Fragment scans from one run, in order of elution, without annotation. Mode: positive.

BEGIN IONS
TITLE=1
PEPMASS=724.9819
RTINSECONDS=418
722.499 9
721.494 14
495.272 14
451.245 19
407.218 15
291.241 47
248.218 12
247.214 59
221.145 16
188.109 13
177.118 55
166.096 22
165.096 21
149.101 9
147.085 13
144.081 22
133.090 100
124.084 16
121.069 26
102.070 10
89.063 58
87.047 11
END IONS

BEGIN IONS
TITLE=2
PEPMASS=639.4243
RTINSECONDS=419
637.906 12
637.404 38
636.902 78
636.400 100
495.274 13
451.247 18
407.219 16
291.243 29
248.219 12
247.215 56
221.147 10
177.118 40
166.097 17
165.097 20
147.086 17
144.082 19
133.091 87
124.085 17
121.069 35
102.071 15
89.063 56
85.105 10
END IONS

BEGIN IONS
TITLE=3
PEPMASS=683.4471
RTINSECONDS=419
683.438 100
681.432 6
680.930 11
680.428 14
495.277 2
451.248 3
407.221 3
366.154 2
365.151 2
341.279 2
291.243 6
247.215 9
177.119 7
166.096 3
165.097 3
147.086 2
144.082 4
133.091 14
124.085 3
121.069 5
102.072 2
89.063 8
END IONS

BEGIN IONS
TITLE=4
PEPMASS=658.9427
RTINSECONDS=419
495.275 17
451.247 20
407.220 19
365.149 15
291.243 45
248.220 12
247.215 63
221.147 13
210.124 9
188.110 14
177.118 50
166.097 17
165.097 19
149.101 10
147.086 19
144.082 26
133.091 100
124.086 14
121.069 35
102.071 14
89.063 50
85.104 11
END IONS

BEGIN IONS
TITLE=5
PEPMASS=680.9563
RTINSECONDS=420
678.475 14
677.470 24
495.274 15
451.247 24
407.220 18
366.153 18
365.150 95
341.280 13
337.118 40
291.243 47
248.218 13
247.216 67
221.148 15
177.119 51
166.097 18
165.097 18
147.086 14
144.082 27
133.091 100
124.085 19
121.069 31
89.063 53
END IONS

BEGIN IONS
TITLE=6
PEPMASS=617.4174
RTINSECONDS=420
615.892 9
615.389 30
614.888 60
614.386 100
495.273 10
451.247 15
407.220 12
291.244 23
248.219 8
247.215 45
221.146 8
177.119 25
166.097 13
165.098 17
147.086 11
144.083 12
133.091 68
124.086 10
121.069 33
102.072 13
89.063 38
87.048 6
END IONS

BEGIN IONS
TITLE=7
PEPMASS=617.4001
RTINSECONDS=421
617.395 100
615.889 2
615.389 6
614.887 12
614.385 19
495.275 2
451.246 3
407.220 3
319.237 4
291.242 4
248.219 2
247.214 8
177.118 5
166.097 2
165.097 3
147.085 3
144.082 3
133.091 13
124.085 2
121.069 6
102.072 2
89.063 9
END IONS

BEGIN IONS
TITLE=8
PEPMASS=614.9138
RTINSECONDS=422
495.275 4
451.248 7
407.219 6
320.240 18
319.237 100
291.242 10
248.219 4
247.215 16
221.147 3
177.119 14
166.097 5
165.097 7
149.100 3
147.084 4
144.083 8
133.090 30
124.086 4
121.069 11
102.071 4
89.063 15
END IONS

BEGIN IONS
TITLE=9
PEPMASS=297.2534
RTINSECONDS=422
279.243 8
251.247 5
170.131 11
169.128 100
155.149 25
153.133 5
149.138 5
137.137 5
135.122 15
127.116 6
123.120 5
121.105 6
113.065 5
109.105 20
107.089 9
105.074 4
95.089 36
93.073 13
91.057 5
81.073 25
79.058 7
67.058 7
END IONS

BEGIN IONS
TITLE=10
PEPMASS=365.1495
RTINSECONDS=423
365.151 100
243.108 9
241.227 4
149.065 5
133.092 5
105.037 5
89.063 10
71.085 4
END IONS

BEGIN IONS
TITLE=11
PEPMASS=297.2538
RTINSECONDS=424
279.244 6
251.247 20
184.149 11
183.145 100
170.167 5
169.165 30
169.129 52
155.149 12
141.132 4
135.121 13
127.081 4
121.105 10
113.064 4
109.105 25
107.089 7
95.089 44
93.074 10
91.057 5
83.089 4
81.073 27
79.058 6
67.058 8
END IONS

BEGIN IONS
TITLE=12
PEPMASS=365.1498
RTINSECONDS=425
365.150 100
353.212 8
275.161 5
243.109 11
149.070 5
133.092 9
89.064 4
END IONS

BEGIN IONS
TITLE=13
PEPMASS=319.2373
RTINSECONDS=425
319.238 100
317.215 13
285.188 6
252.250 6
233.082 6
207.061 6
183.146 10
163.034 6
155.052 6
151.074 8
150.070 6
149.066 13
123.123 6
121.107 6
107.085 5
106.039 9
105.039 9
END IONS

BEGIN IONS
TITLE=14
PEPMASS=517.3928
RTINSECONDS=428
517.394 100
515.343 2
451.246 1
449.186 1
277.107 1
245.147 1
227.136 1
177.121 1
166.098 1
144.084 1
133.091 4
121.069 1
102.071 1
89.064 2
85.105 1
END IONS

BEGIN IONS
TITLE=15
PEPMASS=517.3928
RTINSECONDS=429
517.397 100
515.384 2
515.344 3
494.330 1
472.210 1
449.186 1
419.239 1
289.172 1
275.126 1
251.092 1
245.154 1
177.120 2
165.097 1
155.108 1
144.084 1
133.093 6
125.102 1
121.071 2
89.065 5
87.049 1
85.106 1
80.060 1
END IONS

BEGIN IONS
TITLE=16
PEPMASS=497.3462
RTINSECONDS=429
497.345 100
495.843 2
495.337 10
494.836 21
494.334 25
472.325 2
451.224 2
433.213 2
277.109 3
251.097 2
242.232 2
241.228 14
177.120 7
144.083 3
134.097 2
133.092 12
124.085 2
121.071 2
109.106 2
102.073 2
89.064 13
85.106 2
END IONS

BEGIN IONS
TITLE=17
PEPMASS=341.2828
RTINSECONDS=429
341.283 92
339.247 9
321.137 4
277.109 3
233.080 3
207.062 3
164.087 5
163.083 92
106.042 6
105.038 100
END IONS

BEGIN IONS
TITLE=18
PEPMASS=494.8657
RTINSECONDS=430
493.338 11
472.816 10
375.220 7
371.229 13
353.216 18
333.199 8
289.173 8
277.110 12
251.093 20
241.227 100
221.145 11
177.121 33
166.097 9
144.083 18
133.092 64
124.086 10
109.107 10
102.071 15
89.064 79
85.107 19
73.033 7
71.090 9
END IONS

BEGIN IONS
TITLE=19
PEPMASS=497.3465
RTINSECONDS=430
497.345 100
495.836 2
495.343 9
494.838 23
494.337 26
433.217 2
289.175 2
277.109 3
251.090 2
242.231 2
241.227 13
207.063 2
177.121 7
144.083 3
133.092 12
117.096 2
102.072 2
89.065 13
87.048 2
85.103 3
83.089 2
71.090 2
END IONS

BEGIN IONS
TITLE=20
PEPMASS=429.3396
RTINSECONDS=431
429.341 100
427.786 1
427.291 2
411.345 1
406.777 1
406.277 2
371.229 1
369.192 1
321.135 1
277.111 2
251.093 2
233.080 1
207.066 1
205.098 1
196.093 1
145.109 1
135.124 1
133.094 3
109.109 1
89.065 2
87.050 1
85.107 1
END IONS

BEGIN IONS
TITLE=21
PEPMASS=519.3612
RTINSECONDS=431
519.360 97
517.397 100
516.852 18
516.351 20
177.121 5
133.092 11
89.064 8
END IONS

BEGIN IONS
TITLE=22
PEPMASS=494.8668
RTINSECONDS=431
493.334 14
493.263 21
492.368 12
429.359 12
375.219 11
371.229 34
353.219 17
333.206 19
289.175 13
277.109 15
251.092 21
241.226 89
221.151 17
177.121 62
166.100 16
144.084 23
133.092 100
102.073 14
89.064 93
85.106 34
71.089 18
END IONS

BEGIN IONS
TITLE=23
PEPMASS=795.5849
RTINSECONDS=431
795.585 100
793.568 4
792.644 1
177.121 1
133.092 2
END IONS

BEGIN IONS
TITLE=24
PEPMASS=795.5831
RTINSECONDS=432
795.583 100
793.567 3
792.632 1
177.121 1
133.092 1
89.064 1
END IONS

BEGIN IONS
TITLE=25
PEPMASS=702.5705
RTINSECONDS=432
702.572 45
686.548 10
685.543 27
503.329 9
365.152 6
315.306 8
271.275 8
265.176 7
221.148 12
177.120 51
175.102 5
134.095 7
133.092 100
131.076 4
127.154 7
117.097 5
113.138 6
111.121 4
99.122 5
89.064 36
87.047 5
85.105 12
END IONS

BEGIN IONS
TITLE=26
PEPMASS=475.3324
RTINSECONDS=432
475.330 100
473.824 4
473.368 80
472.823 33
472.321 47
450.310 4
289.176 3
251.092 5
241.230 3
233.080 3
207.067 2
177.121 5
133.093 14
89.064 9
END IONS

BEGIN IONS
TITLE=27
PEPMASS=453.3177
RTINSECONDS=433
453.316 100
451.812 6
451.311 27
450.809 59
450.307 99
428.791 4
428.294 6
321.139 5
277.110 12
251.089 9
241.226 6
233.085 8
207.063 5
177.121 9
146.101 4
144.084 4
133.092 24
131.076 4
102.072 5
89.064 26
87.048 7
85.105 5
END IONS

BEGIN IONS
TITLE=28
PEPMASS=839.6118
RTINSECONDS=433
839.612 100
837.595 1
836.657 1
835.659 1
177.120 1
133.093 1
89.064 1
END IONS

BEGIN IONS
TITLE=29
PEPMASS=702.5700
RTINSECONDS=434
702.570 46
686.548 10
685.543 28
503.330 9
315.304 7
271.276 6
265.176 7
227.248 6
221.149 13
183.220 5
177.120 53
175.105 5
134.096 9
133.092 100
131.076 5
127.154 7
117.096 9
113.137 7
111.122 6
89.064 51
87.049 5
85.106 9
END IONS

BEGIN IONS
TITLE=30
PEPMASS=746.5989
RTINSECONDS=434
746.600 55
730.573 10
729.571 29
547.355 6
315.305 9
271.276 8
265.177 7
221.149 15
183.218 5
177.120 57
175.104 5
161.126 4
134.095 6
133.092 100
131.076 5
127.153 8
117.096 6
113.138 7
99.122 6
89.064 37
87.048 6
85.106 12
END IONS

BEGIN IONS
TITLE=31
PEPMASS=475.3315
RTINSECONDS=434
475.330 83
473.367 100
472.821 35
472.320 50
450.305 3
277.109 4
251.090 6
233.079 3
177.120 5
133.092 19
89.064 11
85.105 5
END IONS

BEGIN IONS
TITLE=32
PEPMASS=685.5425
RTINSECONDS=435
683.467 16
503.335 4
315.302 4
261.234 3
221.148 10
183.220 5
178.123 5
177.121 53
175.106 6
161.124 4
134.095 10
133.092 100
131.075 4
127.153 6
117.096 7
113.138 4
111.122 3
99.122 6
89.064 59
87.048 7
85.105 14
71.090 6
END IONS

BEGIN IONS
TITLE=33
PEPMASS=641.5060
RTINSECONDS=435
639.427 18
459.297 4
221.145 7
183.216 4
178.122 3
177.118 36
149.065 4
134.094 6
133.090 100
131.073 3
127.152 4
117.095 6
113.137 5
111.120 5
99.120 4
97.105 3
90.067 3
89.063 55
87.047 5
85.105 14
71.088 5
END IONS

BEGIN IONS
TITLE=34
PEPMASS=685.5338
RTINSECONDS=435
683.462 10
503.323 4
450.302 4
384.259 3
315.298 3
221.147 9
178.122 4
177.118 42
175.102 4
134.094 4
133.090 100
131.076 4
127.151 6
117.094 8
113.137 4
99.120 4
89.063 43
87.047 5
85.104 14
71.090 5
END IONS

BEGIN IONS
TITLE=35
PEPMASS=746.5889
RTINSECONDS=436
746.588 57
730.562 10
729.562 26
547.355 6
315.300 8
309.201 6
271.273 8
265.174 6
221.146 16
183.217 6
178.119 5
177.118 56
175.103 6
134.094 9
133.090 100
131.073 5
127.152 9
117.095 8
113.136 9
99.120 5
89.063 45
85.104 9
END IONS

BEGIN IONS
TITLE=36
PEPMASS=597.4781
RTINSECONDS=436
595.400 19
415.269 4
381.109 5
362.245 4
340.229 4
233.085 6
221.145 7
177.118 40
163.080 8
149.064 7
134.093 7
133.090 100
127.152 6
117.095 5
113.136 5
111.120 5
99.119 6
90.066 5
89.063 64
87.048 7
85.104 15
71.089 9
END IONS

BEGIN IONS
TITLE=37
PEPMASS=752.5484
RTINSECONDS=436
752.548 100
749.530 1
END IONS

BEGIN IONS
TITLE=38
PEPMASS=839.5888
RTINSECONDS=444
839.588 100
836.639 1
177.114 1
133.088 1
89.061 1
END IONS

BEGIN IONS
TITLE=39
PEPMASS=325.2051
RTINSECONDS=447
325.204 100
293.080 2
269.142 10
249.049 3
233.071 2
223.028 2
215.021 2
205.017 2
179.005 2
149.054 3
147.001 2
133.103 2
116.990 2
105.033 2
95.089 1
END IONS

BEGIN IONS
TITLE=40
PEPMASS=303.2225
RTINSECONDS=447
233.073 4
205.021 4
155.076 5
147.002 4
145.088 19
99.008 6
90.030 3
89.025 100
71.015 28
END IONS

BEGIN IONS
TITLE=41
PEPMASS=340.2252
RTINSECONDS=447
340.226 100
321.127 11
318.715 7
318.213 16
298.280 6
296.202 4
277.101 25
252.090 4
251.084 33
249.121 8
233.074 14
227.108 6
225.070 4
207.059 24
205.094 9
189.047 6
183.083 8
181.039 7
163.078 17
163.031 7
161.067 11
105.035 15
END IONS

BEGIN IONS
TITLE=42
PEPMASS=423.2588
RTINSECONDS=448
237.057 4
199.004 16
181.996 4
180.993 100
162.982 34
152.997 43
134.986 10
END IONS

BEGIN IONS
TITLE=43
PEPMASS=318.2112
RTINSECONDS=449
318.212 100
296.200 10
295.112 3
277.101 28
251.085 37
233.074 22
227.108 9
225.069 11
207.058 30
205.095 16
189.047 13
183.080 15
181.043 10
163.029 14
161.066 16
150.065 20
149.063 22
145.021 7
139.055 5
106.037 5
105.035 6
89.026 7
END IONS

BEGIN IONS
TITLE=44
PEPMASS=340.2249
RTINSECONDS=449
340.226 71
321.127 9
318.214 7
299.283 18
298.280 100
281.273 10
280.268 58
277.100 17
251.085 26
249.123 6
233.074 14
227.108 7
207.057 18
205.097 6
189.045 8
183.082 7
172.134 8
163.078 22
163.030 8
154.126 7
142.161 15
105.036 20
END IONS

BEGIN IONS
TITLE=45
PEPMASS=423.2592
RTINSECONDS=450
237.057 4
199.004 16
181.996 5
180.993 100
162.982 36
152.998 48
134.987 12
END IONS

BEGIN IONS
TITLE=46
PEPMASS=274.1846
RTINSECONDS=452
274.186 64
252.093 7
251.085 86
233.075 48
228.981 26
225.068 18
210.971 12
207.057 100
192.959 9
189.047 25
183.082 49
182.073 15
181.042 29
171.038 8
163.030 43
161.068 88
148.061 25
145.020 20
143.003 7
139.053 24
137.013 17
119.004 23
END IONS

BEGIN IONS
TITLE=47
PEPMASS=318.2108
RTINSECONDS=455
318.213 100
296.200 14
277.101 40
251.084 49
233.074 27
227.108 17
225.066 8
208.061 5
207.057 41
205.094 10
189.046 14
183.081 22
181.043 13
163.030 23
161.068 24
150.066 24
149.062 26
145.019 8
139.053 6
106.039 7
105.035 15
100.993 5
END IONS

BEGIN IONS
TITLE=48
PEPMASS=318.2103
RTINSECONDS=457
318.212 100
296.200 9
277.099 37
259.084 9
252.173 8
251.083 43
233.075 22
227.108 22
225.071 9
207.057 22
205.094 17
189.047 13
183.079 11
181.043 16
174.075 7
163.031 19
161.067 30
150.065 76
149.062 76
145.020 10
106.039 10
105.036 37
END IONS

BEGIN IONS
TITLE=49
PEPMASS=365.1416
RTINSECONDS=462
365.142 100
362.738 5
335.191 9
317.184 6
251.082 10
243.101 10
215.031 6
180.992 5
142.940 6
105.032 6
END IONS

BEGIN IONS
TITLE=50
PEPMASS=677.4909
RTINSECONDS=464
677.491 100
675.470 2
366.144 5
365.141 27
338.112 2
337.109 15
133.088 1
END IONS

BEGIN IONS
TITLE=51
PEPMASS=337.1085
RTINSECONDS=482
337.111 100
247.246 5
149.134 4
135.119 8
121.103 12
109.103 11
107.086 9
95.086 9
93.070 7
83.088 10
81.070 6
69.073 4
END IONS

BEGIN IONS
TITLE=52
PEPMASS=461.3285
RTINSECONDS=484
461.328 100
459.364 5
459.294 4
458.360 20
440.366 9
423.362 5
422.354 21
404.348 2
383.339 2
293.139 2
271.210 2
215.145 2
211.151 2
194.166 2
189.091 2
177.166 2
175.152 2
161.131 2
133.103 3
123.119 2
121.101 3
95.086 2
END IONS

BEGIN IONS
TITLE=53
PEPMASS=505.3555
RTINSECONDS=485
505.356 100
503.388 12
503.343 6
502.385 34
215.097 1
END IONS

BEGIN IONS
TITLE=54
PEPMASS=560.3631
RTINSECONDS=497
560.361 100
557.409 6
557.364 8
311.296 6
310.289 11
309.283 46
261.147 4
161.137 4
133.088 7
115.076 5
95.086 5
END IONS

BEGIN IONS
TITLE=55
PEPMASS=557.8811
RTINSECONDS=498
556.374 10
555.398 37
310.287 35
309.283 100
133.089 21
END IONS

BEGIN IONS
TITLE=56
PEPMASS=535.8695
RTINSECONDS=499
534.367 9
533.379 11
533.337 9
532.384 9
337.109 10
310.286 22
309.280 100
307.114 12
144.078 10
135.117 16
101.061 27
END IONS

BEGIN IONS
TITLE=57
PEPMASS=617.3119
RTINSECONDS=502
617.312 100
615.444 14
614.426 9
613.919 9
561.247 14
558.018 6
543.241 9
540.011 25
487.177 6
477.991 12
455.992 6
389.177 9
351.963 5
337.108 5
331.094 9
317.172 9
315.097 21
275.031 7
269.139 23
259.034 14
179.070 12
167.068 5
END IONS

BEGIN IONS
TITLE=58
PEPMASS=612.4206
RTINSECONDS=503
612.420 100
610.411 2
610.330 3
609.907 2
609.413 4
609.346 7
561.241 2
389.252 1
389.178 1
337.104 2
317.174 2
315.097 3
313.205 1
284.268 2
283.265 8
269.136 2
180.991 2
179.066 1
175.134 2
155.073 1
133.089 2
117.091 3
END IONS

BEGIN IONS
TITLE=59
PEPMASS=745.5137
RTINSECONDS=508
745.513 100
743.504 1
742.520 1
742.465 1
605.554 1
337.107 1
311.291 1
310.282 3
309.280 5
308.297 1
189.112 1
184.074 6
133.088 1
END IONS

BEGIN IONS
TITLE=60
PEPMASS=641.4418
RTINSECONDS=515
641.440 100
639.453 3
638.430 2
621.418 2
563.390 1
505.336 3
447.288 2
389.258 2
338.108 2
337.106 5
326.204 2
325.199 10
313.201 1
305.165 1
279.236 1
244.169 1
233.178 2
227.128 1
175.135 4
117.091 3
99.080 1
END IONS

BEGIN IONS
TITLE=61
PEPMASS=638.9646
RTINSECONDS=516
637.426 20
635.439 34
621.421 25
563.389 18
505.338 53
447.296 43
389.253 51
371.240 19
337.108 93
331.210 28
325.201 100
313.199 19
303.146 20
283.266 18
283.248 16
233.176 21
175.133 49
157.104 45
117.092 72
END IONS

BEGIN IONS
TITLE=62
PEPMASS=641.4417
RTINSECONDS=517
641.441 100
639.925 1
639.423 1
638.433 2
621.428 1
563.380 2
505.342 2
448.300 1
447.296 2
389.250 2
337.107 5
325.202 5
305.157 2
303.142 4
291.219 1
233.175 1
186.124 1
175.132 2
157.125 1
157.104 1
149.062 1
117.092 3
END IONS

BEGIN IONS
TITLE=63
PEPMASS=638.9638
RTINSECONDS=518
637.442 27
635.490 23
621.417 29
563.385 47
505.334 64
447.291 43
390.254 24
389.249 52
338.112 25
337.106 65
326.208 23
325.200 76
313.199 28
305.159 24
303.142 99
233.177 38
175.134 47
157.109 24
149.062 28
117.091 100
115.075 25
99.081 27
END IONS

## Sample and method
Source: Homo sapiens
MS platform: maXis
Preparation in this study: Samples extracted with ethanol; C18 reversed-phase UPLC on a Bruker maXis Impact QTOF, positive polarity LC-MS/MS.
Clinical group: healthy late preterm infant
Method: C18 RP-UPLC maXis Impact positive mode
Material: feces
Keywords: SEED, untargeted metabolomics, skin, fecal, oral
Repository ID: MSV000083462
